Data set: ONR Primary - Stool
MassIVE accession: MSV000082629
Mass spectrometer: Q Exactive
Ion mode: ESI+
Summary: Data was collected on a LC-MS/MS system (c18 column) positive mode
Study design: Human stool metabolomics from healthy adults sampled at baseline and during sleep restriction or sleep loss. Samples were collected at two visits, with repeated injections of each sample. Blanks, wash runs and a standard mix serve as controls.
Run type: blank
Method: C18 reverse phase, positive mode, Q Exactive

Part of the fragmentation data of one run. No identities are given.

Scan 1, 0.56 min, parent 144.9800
62.929 : 19
84.960 : 7
103.956 : 14
121.966 : 100
122.019 : 7
144.983 : 3

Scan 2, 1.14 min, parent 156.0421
70.958 : 26
72.937 : 57
74.096 : 6
78.103 : 4
81.040 : 5
88.968 : 10
90.948 : 19
96.937 : 5
111.984 : 30
113.963 : 37
114.948 : 7
131.974 : 29
132.958 : 100
142.967 : 9
150.969 : 88
156.042 : 91

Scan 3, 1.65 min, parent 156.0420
54.028 : 5
70.927 : 6
70.958 : 9
72.937 : 64
74.097 : 15
88.968 : 7
90.947 : 28
96.938 : 9
102.948 : 7
111.984 : 11
113.964 : 61
114.949 : 6
115.964 : 9
129.995 : 6
131.974 : 25
132.958 : 96
135.824 : 6
140.951 : 13
142.967 : 30
150.969 : 80
156.042 : 100

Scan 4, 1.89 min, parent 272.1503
107.060 : 12
124.087 : 33
131.153 : 6
148.087 : 44
189.114 : 26
190.097 : 11
192.911 : 9
213.115 : 15
230.140 : 40
231.123 : 12
248.900 : 7
254.141 : 9
269.970 : 7
272.149 : 100

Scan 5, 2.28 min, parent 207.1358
60.049 : 26
115.964 : 65
119.096 : 28
133.975 : 35
148.086 : 53
149.060 : 43
165.114 : 100
166.098 : 38
207.139 : 49

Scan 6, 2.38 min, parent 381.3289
101.970 : 5
104.095 : 6
129.048 : 24
130.977 : 6
145.042 : 29
381.328 : 100

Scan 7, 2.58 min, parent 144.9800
62.929 : 20
103.956 : 16
121.966 : 100
144.982 : 3

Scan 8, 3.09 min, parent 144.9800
62.929 : 21
103.956 : 12
121.966 : 100

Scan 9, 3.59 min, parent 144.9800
62.929 : 16
62.932 : 3
103.955 : 16
104.016 : 2
120.965 : 4
121.966 : 100

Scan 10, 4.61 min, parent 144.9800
62.929 : 21
103.955 : 11
120.964 : 5
121.966 : 100

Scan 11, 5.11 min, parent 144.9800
62.929 : 19
103.955 : 12
121.966 : 100
144.982 : 3

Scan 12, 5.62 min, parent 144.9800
62.929 : 20
103.956 : 13
121.966 : 100
144.982 : 3

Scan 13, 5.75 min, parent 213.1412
69.925 : 3
80.931 : 4
94.864 : 4
108.101 : 5
129.048 : 19
131.027 : 5
145.043 : 44
170.191 : 4
195.131 : 24
197.110 : 8
213.142 : 100

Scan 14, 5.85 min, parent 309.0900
121.966 : 5
138.992 : 3
186.993 : 5
204.019 : 3
210.008 : 5
227.035 : 14
228.019 : 11
229.014 : 12
251.035 : 4
268.061 : 100
269.065 : 7
309.088 : 12

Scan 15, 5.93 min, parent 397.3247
73.907 : 5
82.007 : 7
85.083 : 6
215.808 : 7
270.972 : 6
318.744 : 7
321.837 : 8
379.314 : 100
380.318 : 14
397.325 : 33

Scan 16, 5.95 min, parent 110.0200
55.935 : 4
69.045 : 6
71.929 : 2
72.937 : 35
77.999 : 9
83.060 : 3
86.006 : 2
87.004 : 100
88.004 : 26
90.948 : 15
93.045 : 3
96.009 : 9
97.009 : 13

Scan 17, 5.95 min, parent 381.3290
120.078 : 4
129.048 : 19
145.043 : 24
222.793 : 4
273.905 : 5
381.329 : 100

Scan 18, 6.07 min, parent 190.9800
57.935 : 4
105.963 : 100
106.924 : 3
149.082 : 6
149.941 : 5
149.952 : 28
150.066 : 4
166.980 : 5
167.963 : 14
171.985 : 3

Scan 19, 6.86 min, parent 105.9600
55.935 : 3
64.928 : 100
70.942 : 2
71.930 : 2
72.937 : 4
78.997 : 3
97.007 : 25
105.963 : 15

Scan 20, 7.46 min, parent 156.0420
70.958 : 11
72.937 : 36
74.097 : 19
90.948 : 19
102.948 : 11
111.985 : 6
113.964 : 42
114.947 : 5
114.966 : 6
130.063 : 5
131.974 : 22
132.958 : 42
142.968 : 6
150.969 : 35
156.042 : 100

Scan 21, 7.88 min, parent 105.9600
53.039 : 3
64.928 : 100
71.930 : 2
78.997 : 3
97.007 : 39
105.963 : 16

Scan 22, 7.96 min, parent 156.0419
72.937 : 32
74.096 : 15
84.938 : 5
90.948 : 16
96.937 : 5
102.948 : 6
113.964 : 42
114.948 : 5
115.964 : 5
130.063 : 10
131.974 : 19
132.958 : 33
142.967 : 8
150.969 : 27
156.042 : 100

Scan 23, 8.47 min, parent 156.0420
72.937 : 35
72.969 : 4
74.097 : 21
90.948 : 9
102.948 : 4
113.963 : 44
130.063 : 7
132.958 : 20
138.958 : 5
150.969 : 21
156.042 : 100

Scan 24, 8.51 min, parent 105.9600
64.928 : 100
77.040 : 3
78.997 : 5
79.054 : 5
97.008 : 39
105.963 : 19

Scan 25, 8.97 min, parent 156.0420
70.958 : 5
72.937 : 32
74.097 : 19
90.948 : 7
113.964 : 29
130.063 : 5
131.974 : 10
132.958 : 22
140.951 : 5
142.967 : 6
150.969 : 20
156.042 : 100

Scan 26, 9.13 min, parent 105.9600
60.971 : 3
64.928 : 100
78.997 : 7
88.932 : 4
95.074 : 4
97.008 : 60
105.963 : 35

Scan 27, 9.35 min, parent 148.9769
61.031 : 3
65.916 : 4
71.953 : 3
72.937 : 4
89.940 : 16
90.903 : 16
97.008 : 5
105.033 : 9
105.963 : 100
107.950 : 28
107.957 : 4
115.983 : 5
116.972 : 6
121.028 : 7
121.958 : 4
125.961 : 25
130.966 : 32
131.929 : 5
148.977 : 58

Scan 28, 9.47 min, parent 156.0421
70.958 : 6
72.937 : 27
74.097 : 10
90.948 : 7
102.948 : 4
113.964 : 23
130.063 : 4
131.974 : 17
142.968 : 8
150.969 : 7
156.042 : 100

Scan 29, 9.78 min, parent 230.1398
84.960 : 77
102.971 : 14
142.848 : 8
174.900 : 11
192.910 : 54
210.921 : 13
230.140 : 100

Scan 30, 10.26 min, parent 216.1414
80.948 : 6
92.052 : 8
108.980 : 4
125.953 : 7
131.150 : 4
134.954 : 7
151.939 : 6
151.967 : 5
152.964 : 35
176.147 : 18
211.887 : 4
216.141 : 100

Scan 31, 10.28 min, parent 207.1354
54.907 : 12
58.079 : 12
97.928 : 14
115.964 : 100
149.060 : 29
165.114 : 27
207.136 : 99

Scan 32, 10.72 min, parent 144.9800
62.929 : 17
103.956 : 12
121.966 : 100
144.982 : 3

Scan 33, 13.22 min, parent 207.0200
88.987 : 4
115.964 : 100
133.975 : 19
162.887 : 5
184.001 : 10

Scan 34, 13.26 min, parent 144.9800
62.929 : 17
103.955 : 13
121.966 : 100
144.982 : 4

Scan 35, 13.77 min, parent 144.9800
62.929 : 26
103.955 : 35
121.966 : 100
144.982 : 2

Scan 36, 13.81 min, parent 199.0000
62.929 : 3
91.054 : 12
130.966 : 5
148.977 : 100
177.008 : 22
199.004 : 35

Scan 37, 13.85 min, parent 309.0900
121.966 : 5
138.993 : 4
186.993 : 4
204.019 : 4
210.008 : 6
227.035 : 15
228.019 : 11
229.014 : 13
251.035 : 3
268.061 : 100
269.064 : 7
309.088 : 11

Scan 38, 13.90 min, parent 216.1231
77.895 : 3
80.948 : 55
90.976 : 6
113.872 : 4
134.071 : 7
148.087 : 4
175.099 : 9
176.106 : 4
179.827 : 4
193.003 : 14
216.126 : 100

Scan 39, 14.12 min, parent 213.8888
60.913 : 2
105.944 : 2
113.964 : 4
121.958 : 28
123.954 : 3
130.958 : 50
131.930 : 5
132.955 : 12
139.969 : 10
148.969 : 100
149.940 : 19
149.972 : 4
150.966 : 22
153.016 : 3
190.988 : 4
208.883 : 23

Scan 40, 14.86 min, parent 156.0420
72.937 : 74
73.938 : 5
74.097 : 19
90.948 : 23
96.938 : 7
102.948 : 5
108.958 : 5
113.964 : 71
114.965 : 8
115.964 : 11
119.879 : 5
119.951 : 6
130.063 : 10
131.974 : 32
132.958 : 31
140.951 : 6
142.967 : 12
150.969 : 25
156.042 : 100

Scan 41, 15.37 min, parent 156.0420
66.061 : 4
72.937 : 48
73.971 : 4
74.097 : 24
84.938 : 5
90.948 : 19
96.938 : 8
111.984 : 4
113.964 : 46
120.933 : 5
130.063 : 6
131.974 : 27
132.958 : 30
137.964 : 5
150.968 : 18
156.042 : 100

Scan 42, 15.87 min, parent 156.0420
50.950 : 4
72.937 : 38
74.097 : 18
88.899 : 5
90.948 : 22
113.964 : 41
114.948 : 6
115.964 : 7
120.000 : 5
126.955 : 5
130.063 : 6
131.974 : 8
132.958 : 25
138.100 : 5
142.967 : 11
150.969 : 10
156.042 : 100

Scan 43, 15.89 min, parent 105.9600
53.039 : 4
55.949 : 3
64.928 : 100
65.926 : 3
78.997 : 4
81.939 : 3
97.008 : 50
105.963 : 14
